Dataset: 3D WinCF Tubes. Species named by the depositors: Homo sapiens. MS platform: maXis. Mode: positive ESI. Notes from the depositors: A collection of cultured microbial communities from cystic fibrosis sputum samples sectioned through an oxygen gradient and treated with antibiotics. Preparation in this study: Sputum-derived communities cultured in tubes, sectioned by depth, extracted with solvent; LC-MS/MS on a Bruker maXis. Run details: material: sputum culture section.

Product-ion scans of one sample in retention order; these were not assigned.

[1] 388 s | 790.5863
{115.0695 [13] / 117.0890 [21] / 118.0939 [9] / 150.1023 [9] / 151.1465 [10] / 175.1303 [20] / 176.1318 [13] / 181.1771 [11] / 184.0707 [100] / 193.1530 [9] / 201.1412 [10] / 212.0410 [12] / 217.1371 [9] / 241.0745 [13] / 252.1722 [10] / 263.1744 [13] / 291.2291 [13] / 296.9324 [11] / 339.3005 [10] / 352.8910 [9] / 401.1107 [12] / 407.1171 [9] / 407.3056 [10] / 477.0396 [9] / 478.3039 [10] / 509.8720 [9] / 534.1561 [10] / 547.0469 [11] / 561.9936 [12] / 600.0300 [11] / 605.5473 [30] / 744.0462 [11] / 774.5671 [9] / 787.5148 [12] / 787.6345 [9] / 788.6230 [10]}

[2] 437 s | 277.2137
{91.0478 [9] / 95.0458 [17] / 99.9549 [13] / 105.0120 [10] / 109.1114 [18] / 110.0645 [11] / 117.0654 [13] / 118.9204 [14] / 119.0483 [15] / 121.0369 [16] / 147.0634 [15] / 149.0210 [100] / 149.8902 [6] / 150.0217 [13] / 153.0709 [14] / 177.1160 [12] / 179.1036 [12] / 190.1584 [13] / 204.0923 [11] / 204.1519 [13] / 210.0364 [11] / 217.1015 [8] / 219.0479 [10] / 233.1309 [10]}

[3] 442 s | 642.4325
{133.0797 [7] / 301.1380 [44] / 302.1427 [9] / 319.2189 [4] / 363.2539 [6] / 364.2794 [100] / 365.2850 [20] / 465.2294 [8] / 639.4001 [10] / 640.4142 [5]}

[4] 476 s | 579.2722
{84.0806 [10] / 95.0808 [7] / 99.0607 [9] / 108.0902 [8] / 112.0465 [10] / 119.0940 [11] / 123.1105 [10] / 155.1020 [7] / 163.0115 [8] / 173.1286 [9] / 176.0653 [9] / 184.0784 [12] / 198.0461 [9] / 213.1452 [7] / 232.0670 [7] / 264.2751 [16] / 266.2534 [12] / 266.2761 [8] / 266.8214 [9] / 279.2005 [12] / 294.3141 [9] / 341.3052 [7] / 355.2137 [9] / 387.0269 [12] / 436.1682 [10] / 439.2917 [10] / 442.4097 [8] / 447.1934 [10] / 469.3076 [9] / 476.2711 [9] / 500.2665 [7] / 545.2394 [11] / 561.2643 [8] / 576.4223 [9] / 577.4092 [7] / 579.2722 [100]}

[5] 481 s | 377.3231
{77.8881 [57] / 89.0539 [35] / 107.0819 [35] / 110.0981 [35] / 112.0550 [44] / 113.1118 [30] / 119.0898 [39] / 133.0737 [27] / 133.0944 [17] / 151.0797 [28] / 164.1303 [35] / 182.0812 [100] / 184.0651 [28] / 184.0866 [26] / 185.0941 [27] / 194.9059 [24] / 195.0836 [52] / 195.1197 [29] / 196.0900 [31] / 202.1010 [24] / 207.8214 [31] / 237.1491 [20] / 266.1887 [21] / 280.1116 [21] / 286.3510 [39] / 293.2104 [22] / 294.6793 [28] / 299.2389 [19] / 308.2816 [19] / 321.3313 [17] / 328.1520 [31] / 332.2919 [18] / 339.1834 [24] / 339.2127 [28]}

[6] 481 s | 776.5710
{81.0693 [9] / 86.0941 [10] / 127.1466 [7] / 146.9780 [12] / 164.9208 [6] / 175.1066 [8] / 184.0712 [100] / 185.0742 [23] / 186.0714 [6] / 194.9971 [7] / 218.1078 [6] / 242.9301 [6] / 279.2239 [6] / 312.2489 [7] / 335.2009 [7] / 388.9733 [6] / 408.3495 [6] / 478.3301 [6] / 492.3087 [6] / 558.9536 [6] / 572.3762 [6] / 587.4315 [6] / 596.4565 [7] / 597.4863 [8] / 604.5234 [13] / 615.3390 [7] / 625.0870 [7] / 633.5825 [13] / 634.5834 [11] / 635.6079 [6] / 661.6071 [8] / 680.6118 [6] / 719.5146 [6] / 721.4775 [12] / 745.4733 [7] / 760.5618 [6]}

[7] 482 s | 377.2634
{96.0818 [37] / 99.0765 [43] / 109.1034 [48] / 124.9971 [40] / 127.0704 [44] / 133.0829 [25] / 169.0670 [18] / 176.0654 [31] / 177.1009 [50] / 182.0791 [100] / 184.0704 [22] / 196.1011 [45] / 202.1010 [41] / 209.1015 [26] / 226.9116 [31] / 242.1375 [28] / 249.1037 [46] / 254.1713 [45] / 261.9472 [37] / 272.0325 [27] / 278.2117 [35] / 280.1182 [29] / 294.1267 [27] / 311.1714 [37] / 315.9906 [46] / 324.2242 [24] / 329.7817 [31] / 375.2449 [31] / 375.3412 [37]}

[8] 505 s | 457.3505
{83.0794 [6] / 89.0560 [6] / 98.9778 [5] / 107.0821 [5] / 118.0618 [6] / 130.0573 [6] / 147.0784 [6] / 150.0442 [7] / 156.0819 [6] / 156.1307 [8] / 167.1471 [8] / 168.0754 [10] / 170.1496 [6] / 171.0974 [5] / 174.1476 [8] / 175.1201 [6] / 184.0735 [11] / 189.0177 [7] / 189.0642 [7] / 210.0977 [6] / 210.7726 [6] / 228.0964 [6] / 235.1974 [6] / 261.1375 [8] / 305.2426 [6] / 307.0060 [5] / 320.1677 [6] / 325.3112 [7] / 326.3007 [8] / 382.1820 [5] / 382.3997 [7] / 384.3810 [5] / 412.3168 [7] / 438.3385 [6] / 439.3298 [5] / 457.3484 [100]}

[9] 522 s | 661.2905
{111.1120 [15] / 123.1237 [14] / 125.1303 [14] / 183.0979 [13] / 184.0681 [22] / 203.0429 [15] / 212.1653 [10] / 246.1441 [9] / 257.1780 [10] / 262.0820 [11] / 264.2621 [12] / 264.3170 [14] / 270.2417 [11] / 276.1891 [17] / 285.2584 [13] / 289.1530 [12] / 290.2458 [11] / 326.1345 [14] / 393.1872 [13] / 407.1127 [12] / 423.3313 [10] / 432.9233 [12] / 463.3747 [10] / 495.2701 [15] / 521.4512 [11] / 524.4006 [14] / 524.4790 [9] / 527.7473 [9] / 600.4094 [9] / 641.2881 [11] / 657.2998 [13] / 658.3909 [11] / 659.2830 [100] / 659.4707 [10] / 659.6310 [11] / 661.2972 [11]}

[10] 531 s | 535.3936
{119.0854 [5] / 120.1487 [5] / 133.0827 [8] / 143.0818 [9] / 155.0070 [5] / 167.1725 [11] / 184.0728 [11] / 192.1044 [5] / 201.1808 [6] / 207.0999 [5] / 215.1702 [5] / 216.0663 [6] / 222.0627 [6] / 223.0977 [8] / 237.1338 [6] / 247.1404 [7] / 253.2499 [6] / 268.1904 [7] / 279.0071 [7] / 281.2988 [6] / 283.2713 [7] / 299.2218 [7] / 299.3061 [7] / 313.2649 [6] / 323.3300 [7] / 366.2842 [6] / 366.3670 [12] / 368.3454 [6] / 391.3136 [7] / 397.3641 [100] / 397.7387 [5] / 398.3740 [14] / 477.3173 [10] / 477.3285 [5] / 505.2816 [6] / 520.3870 [9]}

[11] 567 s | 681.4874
{89.0540 [15] / 133.0783 [14] / 134.9771 [12] / 135.0926 [13] / 144.0705 [15] / 155.1740 [16] / 175.1304 [11] / 184.0652 [20] / 188.0865 [13] / 200.9948 [14] / 209.1074 [14] / 214.9895 [13] / 221.1306 [12] / 293.2003 [13] / 314.2757 [13] / 324.2817 [11] / 337.1475 [11] / 337.2753 [13] / 378.7809 [12] / 439.2049 [13] / 535.4668 [14] / 537.4806 [34] / 538.4873 [12] / 551.3178 [17] / 553.3283 [13] / 569.7831 [15] / 578.5091 [13] / 607.3846 [55] / 608.3892 [18] / 647.4710 [14] / 660.5159 [13] / 663.4585 [100] / 664.4691 [41] / 664.5325 [12] / 666.4587 [16] / 677.4869 [15]}

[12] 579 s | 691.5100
{121.1006 [9] / 131.0679 [9] / 133.0853 [8] / 133.1036 [10] / 180.1165 [8] / 184.0697 [47] / 203.1424 [9] / 229.1481 [8] / 249.7789 [9] / 259.2068 [9] / 273.2307 [8] / 274.1779 [8] / 284.2123 [9] / 319.2253 [9] / 353.2277 [18] / 397.3020 [8] / 409.2506 [9] / 433.1060 [8] / 434.3107 [8] / 444.2183 [8] / 462.2207 [9] / 483.3746 [9] / 517.3805 [10] / 551.4993 [12] / 578.5137 [9] / 591.3892 [8] / 601.4142 [8] / 629.3987 [9] / 648.4323 [8] / 648.4930 [10] / 668.0165 [11] / 688.4031 [9] / 688.4835 [10] / 689.0135 [13] / 689.4919 [31] / 691.5091 [100]}

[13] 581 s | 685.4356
{87.0396 [8] / 90.9743 [9] / 99.0728 [12] / 121.0988 [9] / 153.1579 [11] / 164.0093 [8] / 166.0979 [9] / 175.1072 [9] / 194.9982 [8] / 199.2153 [10] / 227.1266 [14] / 229.1699 [7] / 264.2395 [9] / 269.1722 [11] / 277.2089 [9] / 296.2215 [8] / 313.2801 [19] / 332.2134 [9] / 334.2020 [8] / 339.2852 [11] / 411.2848 [9] / 496.2646 [8] / 497.2719 [12] / 517.4114 [10] / 523.5012 [8] / 529.3129 [11] / 547.4629 [8] / 552.3561 [9] / 559.2564 [9] / 590.4343 [7] / 617.5150 [24] / 633.5170 [7] / 636.4676 [11] / 644.4062 [9] / 664.4525 [8] / 685.4344 [100]}

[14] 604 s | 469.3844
{103.0474 [9] / 106.0496 [13] / 120.0754 [13] / 124.0830 [6] / 175.1433 [9] / 176.0627 [10] / 183.1034 [8] / 184.8939 [12] / 191.0452 [7] / 214.2205 [7] / 224.1351 [9] / 235.1359 [9] / 243.1779 [7] / 249.0723 [8] / 266.2697 [8] / 282.2215 [7] / 294.1744 [11] / 308.3294 [17] / 322.3333 [9] / 323.3370 [7] / 351.2088 [9] / 354.3265 [9] / 367.1901 [9] / 382.3016 [9] / 407.3818 [8] / 424.3548 [7] / 425.2726 [10] / 425.3505 [8] / 437.3691 [7] / 450.2888 [6] / 450.4111 [8] / 466.4870 [9] / 467.1012 [7] / 467.3375 [8] / 467.4106 [10] / 469.3855 [100]}

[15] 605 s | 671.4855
{73.0225 [11] / 100.0746 [16] / 101.0934 [13] / 113.0867 [13] / 118.0790 [14] / 121.0987 [14] / 157.1203 [10] / 167.1035 [11] / 171.1052 [11] / 177.0864 [20] / 178.0889 [11] / 203.1314 [12] / 217.1874 [11] / 237.1526 [10] / 260.2003 [11] / 270.2426 [11] / 279.2278 [11] / 311.2561 [15] / 311.2907 [14] / 313.1705 [11] / 319.1938 [11] / 327.9943 [13] / 333.2354 [11] / 335.3108 [11] / 337.2684 [11] / 339.2794 [18] / 351.8955 [10] / 369.3044 [14] / 398.3693 [11] / 407.3266 [10] / 557.3766 [11] / 558.3721 [10] / 651.4813 [13] / 669.3644 [10] / 669.4639 [11] / 671.4865 [100]}

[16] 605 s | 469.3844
{105.0654 [8] / 106.0744 [12] / 132.0966 [8] / 134.1241 [8] / 162.1299 [8] / 167.1163 [8] / 185.0945 [8] / 202.1155 [9] / 240.2578 [9] / 266.2768 [12] / 280.2885 [11] / 302.2457 [11] / 311.2913 [11] / 312.2846 [14] / 325.2100 [7] / 326.3043 [8] / 328.1311 [7] / 330.3170 [6] / 339.1732 [10] / 354.3423 [6] / 354.9450 [9] / 363.3385 [8] / 368.3548 [9] / 369.3579 [11] / 371.1634 [5] / 382.3297 [6] / 406.2200 [6] / 409.4035 [6] / 409.9709 [8] / 425.2982 [6] / 430.2298 [11] / 466.5400 [10] / 467.4332 [6] / 469.3842 [100]}

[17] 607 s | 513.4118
{86.0887 [11] / 142.9346 [14] / 144.0658 [12] / 169.9861 [13] / 189.2281 [6] / 205.1565 [10] / 215.1034 [12] / 227.1216 [19] / 247.1345 [11] / 256.2614 [14] / 257.2393 [9] / 258.1424 [8] / 263.7331 [9] / 267.0493 [6] / 283.2615 [12] / 284.1824 [9] / 286.9808 [11] / 303.1621 [11] / 310.3448 [11] / 341.3034 [10] / 343.0206 [10] / 357.3458 [9] / 363.7893 [13] / 368.3268 [12] / 371.4351 [9] / 397.3835 [11] / 400.3633 [11] / 401.2309 [8] / 408.3622 [9] / 442.3521 [6] / 469.3216 [8] / 496.3669 [12] / 497.4349 [10] / 511.3567 [9] / 511.4586 [9] / 513.4096 [100]}

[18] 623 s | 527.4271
{101.0676 [17] / 109.0600 [14] / 133.0820 [17] / 171.0924 [6] / 194.1136 [11] / 205.0970 [11] / 225.1221 [13] / 244.1998 [12] / 250.1693 [10] / 256.1823 [12] / 272.2532 [13] / 273.1428 [7] / 284.1059 [11] / 301.1963 [11] / 305.2673 [11] / 308.3140 [13] / 312.6927 [8] / 325.0204 [8] / 327.2031 [12] / 329.1514 [9] / 341.2967 [10] / 347.8280 [9] / 351.3144 [10] / 416.3111 [10] / 425.3766 [7] / 448.3772 [8] / 468.3712 [7] / 495.4116 [11] / 512.5031 [10] / 524.3346 [8] / 524.6025 [9] / 525.2837 [14] / 525.4186 [7] / 525.5097 [10] / 525.6099 [11] / 527.4285 [100]}

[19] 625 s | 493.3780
{98.9757 [8] / 135.0926 [8] / 135.1134 [9] / 159.1189 [12] / 177.0878 [8] / 182.0802 [9] / 206.8992 [9] / 212.0816 [11] / 253.0423 [38] / 254.0415 [14] / 271.0663 [11] / 276.7812 [8] / 287.7489 [10] / 309.1033 [42] / 318.8063 [10] / 326.8678 [12] / 334.3390 [9] / 336.8445 [8] / 354.3323 [10] / 354.8171 [10] / 363.1636 [9] / 365.1642 [31] / 366.1654 [8] / 387.2229 [8] / 405.3235 [100] / 406.3279 [49] / 408.7635 [10] / 414.8064 [9] / 433.3195 [69] / 434.3315 [34] / 435.3222 [11] / 451.3286 [28] / 451.3828 [8] / 452.3426 [24] / 452.4027 [8] / 491.4977 [8]}

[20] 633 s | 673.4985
{137.1614 [11] / 145.0767 [8] / 149.0932 [8] / 159.1138 [7] / 175.1381 [8] / 185.1292 [8] / 239.2261 [11] / 241.1949 [8] / 247.2435 [8] / 284.2591 [7] / 288.2615 [8] / 292.3022 [10] / 309.3260 [8] / 311.2625 [8] / 322.2798 [7] / 335.2156 [15] / 335.2627 [8] / 337.9617 [8] / 340.2900 [10] / 343.2411 [8] / 355.2739 [9] / 375.1909 [10] / 377.3118 [8] / 389.0988 [7] / 391.2231 [8] / 463.3110 [7] / 468.8386 [10] / 545.3831 [8] / 577.5145 [7] / 583.5111 [9] / 592.3658 [8] / 607.3469 [8] / 670.6027 [12] / 671.4871 [10] / 671.6301 [9] / 673.5007 [100]}

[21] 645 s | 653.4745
{101.0675 [11] / 123.1087 [12] / 162.0414 [12] / 166.0951 [13] / 184.0730 [13] / 206.1545 [14] / 217.1552 [12] / 221.1280 [14] / 241.1894 [15] / 250.2477 [11] / 261.2212 [13] / 265.2755 [14] / 276.2099 [11] / 281.2946 [13] / 282.2759 [16] / 308.1916 [12] / 309.2010 [14] / 313.2727 [11] / 317.2294 [13] / 318.2109 [14] / 337.2686 [13] / 339.2575 [14] / 352.3728 [15] / 370.2870 [11] / 373.2998 [13] / 408.3505 [11] / 415.2123 [12] / 452.3171 [12] / 462.3713 [12] / 557.9449 [12] / 572.4774 [14] / 587.5003 [11] / 649.5377 [11] / 650.4897 [11] / 651.5071 [20] / 653.4771 [100]}

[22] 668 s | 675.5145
{87.0401 [14] / 95.0834 [16] / 151.1157 [13] / 197.1170 [11] / 200.9480 [14] / 217.1004 [11] / 221.1259 [13] / 242.1111 [14] / 252.2653 [12] / 262.2448 [11] / 301.0212 [11] / 314.2845 [13] / 333.2005 [13] / 335.2221 [18] / 336.2155 [11] / 349.2133 [11] / 349.3359 [10] / 353.2705 [11] / 391.2363 [13] / 396.3142 [10] / 396.6823 [11] / 472.2784 [11] / 477.2727 [13] / 503.3827 [11] / 513.5267 [12] / 517.3991 [12] / 547.3851 [15] / 547.4713 [16] / 560.4384 [12] / 565.4285 [18] / 572.5651 [13] / 613.3619 [14] / 614.5934 [16] / 672.5803 [14] / 673.5009 [46] / 675.5233 [100]}

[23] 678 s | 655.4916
{131.0365 [7] / 131.0843 [6] / 133.0858 [7] / 144.1378 [5] / 147.1173 [6] / 152.0259 [7] / 177.1196 [7] / 197.1501 [5] / 216.9184 [5] / 218.0853 [6] / 223.0897 [6] / 223.8773 [5] / 225.1820 [6] / 264.2700 [6] / 308.3387 [6] / 317.2023 [6] / 323.3134 [7] / 337.3020 [8] / 339.2786 [6] / 339.3350 [5] / 346.9687 [5] / 353.2564 [7] / 360.1746 [5] / 414.4680 [6] / 420.3897 [5] / 450.0082 [6] / 450.3920 [7] / 520.3868 [8] / 543.4611 [6] / 570.5726 [5] / 598.5533 [7] / 614.3360 [6] / 614.5134 [5] / 615.0063 [6] / 652.7244 [6] / 655.4908 [100]}

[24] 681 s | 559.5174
{121.0552 [6] / 138.0015 [8] / 161.1295 [11] / 162.9896 [8] / 216.9243 [6] / 233.0311 [8] / 233.0653 [8] / 241.0479 [12] / 242.8475 [11] / 251.0662 [8] / 253.2479 [9] / 267.0176 [11] / 269.2507 [7] / 279.2385 [7] / 283.2658 [10] / 292.9701 [6] / 314.7458 [6] / 322.3372 [13] / 328.0563 [9] / 337.0357 [10] / 353.1169 [6] / 357.1746 [8] / 402.3320 [8] / 446.3932 [7] / 454.4006 [8] / 457.2782 [10] / 498.3946 [10] / 506.6969 [7] / 515.3202 [7] / 556.4680 [7] / 556.5754 [11] / 557.3593 [8] / 557.4532 [7] / 557.5304 [8] / 557.5799 [7] / 559.5212 [100]}

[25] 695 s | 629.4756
{89.0530 [20] / 107.0802 [12] / 146.9773 [15] / 151.1079 [13] / 161.1241 [11] / 171.9437 [12] / 205.0970 [15] / 255.1872 [16] / 257.1790 [12] / 257.2524 [13] / 282.2725 [12] / 311.2564 [14] / 313.2764 [21] / 314.2834 [11] / 317.2070 [13] / 318.2039 [17] / 319.2545 [12] / 321.2396 [14] / 337.2793 [14] / 348.3249 [15] / 349.2382 [12] / 373.2385 [12] / 374.3072 [12] / 400.1371 [11] / 415.2691 [16] / 423.3575 [17] / 443.1391 [13] / 487.4000 [13] / 495.5176 [17] / 496.2790 [13] / 542.2329 [13] / 580.6783 [12] / 586.5276 [13] / 626.4413 [14] / 627.5364 [12] / 629.4722 [100]}

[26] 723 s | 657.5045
{81.0729 [6] / 83.0811 [9] / 87.0430 [7] / 107.0428 [9] / 107.0834 [7] / 123.1128 [6] / 124.0986 [6] / 132.0986 [6] / 152.9606 [6] / 162.9964 [8] / 177.1618 [8] / 203.1225 [7] / 252.3175 [9] / 254.1016 [6] / 265.2619 [8] / 269.7194 [7] / 281.1442 [8] / 304.3084 [6] / 311.2942 [6] / 319.2194 [22] / 320.2202 [6] / 328.3466 [6] / 355.2852 [7] / 366.2310 [6] / 375.2511 [14] / 378.2546 [6] / 413.3258 [6] / 422.4243 [6] / 435.2018 [6] / 465.4102 [6] / 496.4593 [6] / 588.4823 [8] / 654.4598 [6] / 654.5361 [6] / 655.4763 [9] / 657.5016 [100]}

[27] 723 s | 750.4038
{89.1046 [16] / 99.0766 [14] / 107.0840 [11] / 141.1716 [16] / 159.1113 [14] / 164.9132 [10] / 166.0947 [12] / 184.0696 [27] / 191.1745 [12] / 203.1282 [12] / 227.1093 [15] / 230.0939 [13] / 234.2193 [10] / 255.2818 [10] / 267.2569 [11] / 285.1917 [11] / 313.2438 [11] / 453.1620 [11] / 463.3410 [15] / 467.3635 [10] / 479.3611 [13] / 589.4907 [11] / 605.5992 [10] / 655.5486 [12] / 709.3754 [100] / 710.3829 [41] / 710.4412 [13] / 711.3805 [41] / 712.3858 [33] / 713.0080 [12] / 731.6539 [11] / 746.5684 [10] / 747.5601 [12] / 748.4731 [15] / 748.5681 [11] / 748.6030 [20]}

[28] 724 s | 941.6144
{143.1103 [13] / 175.1380 [12] / 177.1458 [13] / 226.9474 [12] / 249.0095 [17] / 281.1805 [14] / 313.2697 [24] / 314.2708 [26] / 318.1072 [10] / 339.1723 [13] / 339.2848 [14] / 340.2906 [22] / 405.3620 [11] / 424.3220 [17] / 466.3452 [16] / 477.3825 [14] / 507.3971 [13] / 515.4306 [13] / 578.5140 [23] / 596.5144 [15] / 635.0515 [10] / 641.4648 [10] / 734.4576 [11] / 750.5461 [13] / 755.5588 [16] / 780.5462 [12] / 783.5613 [15] / 808.5873 [16] / 808.6269 [11] / 818.4076 [11] / 896.4292 [16] / 914.1996 [10] / 937.5356 [10] / 939.6780 [11] / 939.7740 [21] / 941.6158 [100]}

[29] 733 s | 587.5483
{105.0621 [18] / 158.9599 [13] / 187.0918 [9] / 196.0167 [10] / 197.1288 [10] / 282.2944 [13] / 286.2797 [11] / 288.9397 [11] / 295.2045 [15] / 323.0328 [10] / 325.2232 [13] / 327.0146 [12] / 360.9805 [15] / 382.3015 [17] / 402.3778 [9] / 406.1429 [15] / 503.9645 [13] / 520.3443 [8] / 529.7322 [13] / 544.4005 [8] / 544.5211 [14] / 545.3564 [11] / 547.4429 [12] / 553.5342 [11] / 571.1979 [11] / 571.3310 [13] / 571.4545 [11] / 578.3516 [8] / 584.4536 [13] / 584.5064 [13] / 584.6159 [19] / 585.2468 [11] / 585.4751 [13] / 585.5695 [25] / 585.6206 [20] / 587.5526 [100]}

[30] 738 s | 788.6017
{89.0574 [16] / 95.0961 [12] / 98.9833 [13] / 99.0802 [13] / 101.0669 [11] / 120.9624 [23] / 124.0797 [13] / 152.1057 [15] / 164.0029 [18] / 184.0694 [100] / 184.1023 [12] / 188.1323 [11] / 190.0157 [12] / 230.1475 [13] / 273.2101 [11] / 277.2104 [11] / 298.0219 [11] / 298.9595 [12] / 395.3575 [11] / 433.3031 [13] / 485.1964 [12] / 488.7849 [12] / 580.9720 [12] / 592.5625 [11] / 604.5460 [11] / 627.5178 [11] / 649.5059 [20] / 651.5300 [11] / 660.0230 [11] / 663.4646 [11] / 741.4244 [11] / 742.0284 [11] / 784.5519 [21] / 785.9861 [19] / 786.5002 [22] / 786.6020 [15]}

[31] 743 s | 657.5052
{87.9730 [10] / 89.0541 [14] / 120.9630 [12] / 133.0831 [12] / 148.0056 [14] / 153.0887 [14] / 177.0403 [10] / 179.1388 [14] / 186.9951 [10] / 218.9162 [11] / 222.1103 [10] / 226.9551 [21] / 239.9866 [11] / 275.2820 [14] / 278.2187 [10] / 281.2510 [9] / 304.0107 [11] / 305.0930 [10] / 312.2914 [11] / 317.2056 [20] / 325.3138 [12] / 337.2755 [21] / 339.1400 [10] / 340.2905 [15] / 373.2376 [10] / 375.2917 [11] / 415.8197 [13] / 426.9599 [12] / 525.3766 [10] / 587.4756 [11] / 592.3570 [11] / 619.5237 [11] / 653.5913 [10] / 654.4250 [11] / 655.4820 [26] / 657.5010 [100]}

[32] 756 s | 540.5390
{90.9678 [14] / 104.0045 [13] / 109.0986 [12] / 110.0892 [13] / 136.0084 [9] / 137.1212 [10] / 147.0436 [16] / 162.9981 [12] / 176.0637 [14] / 190.0153 [11] / 203.1158 [10] / 204.1398 [10] / 206.8814 [10] / 210.9962 [13] / 243.2294 [12] / 252.2846 [10] / 256.2534 [11] / 264.2641 [100] / 265.2677 [25] / 266.2716 [11] / 272.0344 [10] / 282.2731 [33] / 283.2781 [12] / 284.2710 [12] / 299.3100 [9] / 316.9969 [9] / 335.9857 [10] / 336.3611 [10] / 351.1661 [14] / 413.3155 [11] / 414.3103 [10] / 458.3073 [15] / 485.1778 [10] / 499.2839 [11] / 502.4052 [10] / 540.5466 [18]}

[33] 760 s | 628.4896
{89.0019 [12] / 111.1148 [10] / 120.9919 [12] / 162.0495 [12] / 165.1260 [11] / 181.1647 [10] / 190.0167 [11] / 200.9507 [12] / 223.2563 [10] / 261.0838 [12] / 263.2383 [10] / 279.1524 [16] / 283.2226 [12] / 309.1355 [10] / 311.1450 [9] / 313.2731 [27] / 355.2759 [9] / 357.1519 [12] / 359.9034 [10] / 423.3627 [9] / 424.2017 [10] / 466.4167 [15] / 467.3832 [14] / 484.8547 [11] / 502.4908 [9] / 515.1449 [10] / 531.4610 [11] / 560.5023 [100] / 560.5728 [11] / 561.4502 [10] / 561.5078 [57] / 562.5002 [16] / 577.4890 [12] / 585.5330 [10] / 593.5067 [9] / 626.5226 [10]}

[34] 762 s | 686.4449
{87.0377 [11] / 115.0719 [12] / 125.0908 [14] / 133.0856 [11] / 162.0845 [9] / 183.2009 [10] / 223.1488 [13] / 262.2602 [11] / 269.1916 [9] / 283.0613 [12] / 285.2596 [10] / 331.1053 [11] / 337.0059 [14] / 399.2311 [8] / 433.0823 [8] / 497.9856 [8] / 521.1075 [10] / 533.3403 [12] / 535.4312 [9] / 556.2466 [9] / 559.7310 [8] / 560.4992 [100] / 561.4536 [8] / 561.5011 [44] / 562.5057 [17] / 563.4715 [10] / 563.5187 [10] / 572.7108 [8] / 601.5864 [10] / 618.5108 [10] / 619.5276 [8] / 621.3965 [8] / 665.6465 [11] / 684.4933 [8] / 684.6234 [8] / 686.4421 [9]}

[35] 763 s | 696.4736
{87.0414 [9] / 109.0992 [8] / 124.0809 [10] / 131.0679 [13] / 147.0131 [11] / 151.0125 [8] / 162.0486 [10] / 176.1367 [11] / 184.0678 [9] / 190.0136 [8] / 223.0978 [9] / 267.1725 [8] / 294.2428 [9] / 305.7667 [9] / 312.7093 [12] / 313.2650 [8] / 316.8500 [10] / 383.3235 [8] / 432.0269 [10] / 492.3221 [8] / 501.8111 [8] / 509.4415 [8] / 532.5129 [9] / 552.4991 [8] / 560.4996 [100] / 561.5037 [63] / 561.6076 [8] / 562.4932 [16] / 564.4944 [8] / 567.9618 [8] / 573.4707 [8] / 575.5148 [8] / 628.5612 [8] / 694.3881 [8] / 694.6154 [16] / 694.7025 [9]}

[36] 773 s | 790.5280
{107.0815 [14] / 119.0828 [12] / 120.9623 [12] / 124.0783 [14] / 147.0100 [17] / 161.0801 [13] / 164.0073 [18] / 167.9739 [14] / 177.1028 [13] / 184.0711 [100] / 185.0720 [27] / 193.0887 [13] / 194.9939 [13] / 257.1167 [12] / 281.1161 [13] / 285.1333 [14] / 285.2603 [14] / 329.2402 [15] / 335.0357 [13] / 446.9060 [13] / 458.9123 [14] / 462.1972 [14] / 532.4003 [13] / 621.4911 [12] / 648.6318 [14] / 649.5153 [19] / 650.5219 [18] / 661.5348 [12] / 666.4869 [13] / 725.5359 [19] / 747.4740 [15] / 747.5023 [12] / 786.5884 [13] / 787.5805 [15] / 788.5951 [12] / 790.5255 [29]}

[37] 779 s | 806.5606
{101.0637 [17] / 140.0775 [14] / 140.1128 [15] / 141.0957 [12] / 142.1177 [13] / 143.1124 [13] / 144.1369 [15] / 146.9752 [25] / 148.0815 [15] / 161.0754 [20] / 184.0696 [100] / 184.8828 [14] / 186.0713 [14] / 227.1357 [15] / 247.2367 [13] / 257.9594 [12] / 263.9937 [16] / 270.9053 [13] / 285.0568 [12] / 308.9235 [17] / 355.2058 [15] / 400.8234 [13] / 412.0972 [12] / 462.4632 [13] / 524.5185 [13] / 597.5238 [12] / 626.5066 [12] / 639.5017 [15] / 642.5283 [20] / 678.9673 [12] / 739.5186 [15] / 749.5094 [26] / 750.5739 [13] / 760.5822 [12] / 785.0576 [13] / 803.4502 [12]}

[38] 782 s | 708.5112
{176.1238 [5] / 178.9128 [4] / 179.8900 [4] / 184.0720 [6] / 185.0782 [4] / 371.1634 [4] / 375.2803 [4] / 439.2100 [5] / 459.0642 [4] / 467.9146 [4] / 474.3438 [4] / 495.2624 [47] / 495.3548 [4] / 496.2673 [14] / 496.3273 [4] / 551.3274 [100] / 552.3312 [36] / 553.3325 [9] / 555.3416 [5] / 606.3883 [5] / 607.3235 [4] / 607.3891 [88] / 607.4730 [5] / 608.3928 [39] / 609.3975 [14] / 639.4902 [10] / 663.4540 [75] / 664.4596 [50] / 664.5847 [6] / 665.4542 [5] / 706.4521 [5] / 708.5022 [10]}

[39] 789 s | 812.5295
{71.9627 [6] / 75.0785 [7] / 144.0774 [6] / 146.9778 [19] / 146.9984 [5] / 147.9810 [6] / 148.0838 [18] / 150.0985 [21] / 151.0950 [17] / 151.1104 [5] / 152.0802 [10] / 152.0861 [7] / 152.0954 [11] / 152.1164 [9] / 154.0999 [12] / 184.0702 [100] / 185.0751 [10] / 200.1217 [7] / 207.9953 [27] / 315.9584 [5] / 444.2596 [5] / 509.3734 [6] / 591.8428 [7] / 604.5423 [6] / 625.5201 [5] / 626.5132 [6] / 627.5253 [6] / 646.5578 [5] / 667.4607 [5] / 685.4895 [6] / 711.7549 [6] / 750.5048 [7] / 808.5665 [8] / 809.5805 [9] / 810.5917 [12] / 812.5248 [18]}

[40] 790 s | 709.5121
{117.0894 [11] / 144.8925 [10] / 146.9794 [10] / 164.0014 [12] / 166.0590 [12] / 173.0741 [10] / 184.0710 [60] / 201.1837 [13] / 236.9901 [9] / 242.8466 [12] / 243.9336 [11] / 298.0021 [9] / 330.1576 [10] / 336.9176 [10] / 371.2855 [12] / 436.3682 [10] / 439.2466 [10] / 495.2621 [58] / 495.3316 [11] / 496.2712 [28] / 497.2676 [10] / 539.3795 [9] / 547.4567 [11] / 549.4844 [19] / 551.3239 [79] / 552.3264 [53] / 571.4681 [16] / 607.3910 [100] / 608.3970 [37] / 609.3958 [19] / 650.5553 [11] / 663.4528 [61] / 664.4617 [46] / 665.4600 [17] / 667.4377 [19] / 706.4679 [9]}

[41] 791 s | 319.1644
{78.0759 [9] / 95.0556 [17] / 107.0571 [12] / 107.0777 [12] / 107.1209 [10] / 119.0571 [12] / 124.0829 [12] / 130.9403 [10] / 135.0601 [12] / 137.0915 [12] / 145.0718 [14] / 148.0923 [13] / 175.0880 [12] / 176.0600 [13] / 192.1072 [11] / 196.0759 [11] / 204.1322 [12] / 212.1047 [14] / 213.1101 [65] / 214.1118 [20] / 217.0725 [12] / 217.1174 [15] / 219.1423 [11] / 222.0817 [12] / 223.0856 [11] / 225.9362 [9] / 237.1096 [34] / 238.1088 [11] / 239.0845 [10] / 251.1250 [13] / 256.2544 [11] / 258.1226 [10] / 262.1141 [12] / 279.1373 [10] / 279.1872 [10] / 319.1647 [100]}
